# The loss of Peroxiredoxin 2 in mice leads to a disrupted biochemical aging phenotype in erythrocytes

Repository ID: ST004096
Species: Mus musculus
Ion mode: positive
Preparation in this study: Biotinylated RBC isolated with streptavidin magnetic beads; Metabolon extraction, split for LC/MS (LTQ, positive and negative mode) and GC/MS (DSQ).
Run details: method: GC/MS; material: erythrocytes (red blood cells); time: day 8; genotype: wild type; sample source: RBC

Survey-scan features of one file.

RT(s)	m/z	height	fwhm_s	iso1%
999	205.1	2.1e5	4	-
999	118.9	1.1e5	4	-
999	117.1	8.9e4	2	-
999	96.7	7.4e4	1	-
999	280.2	6.8e4	2	-
999	71.3	6.2e4	1	-
999	327.6	6.0e4	1	-
999	326.0	1.2e5	2	-
999	194.2	7.2e4	6	-
999	414.4	6.0e4	1	-
1000	429.1	2.4e5	3	-
1000	133.4	1.2e5	3	-
1000	399.1	6.6e4	2	-
1000	163.0	8.6e4	4	-
1000	131.0	7.9e4	2	-
1000	222.2	7.0e4	4	-
1000	134.1	6.5e4	3	-
1000	415.1	1.2e5	8	-
1000	115.2	6.1e4	1	-
1000	201.3	6.0e4	2	-
1001	325.5	9.0e4	3	-
1001	116.8	7.2e4	3	-
1001	189.2	6.4e4	2	-
1001	326.2	8.1e4	2	-
1001	268.1	6.4e4	4	-
1001	416.2	6.3e4	4	-
1001	223.1	7.0e4	3	-
1001	131.0	6.7e4	3	-
1002	96.9	8.3e4	2	-
1002	132.2	9.6e4	2	-
1002	71.8	7.0e4	2	-
1002	176.6	6.8e4	3	-
1002	89.0	6.3e4	2	-
1002	251.1	8.6e4	2	-
1002	279.3	6.7e4	2	-
1003	134.1	7.2e4	4	-
1003	294.9	6.9e4	2	-
1003	264.9	1.5e5	2	-
1003	354.5	7.1e4	1	-
1003	220.3	6.7e4	3	-
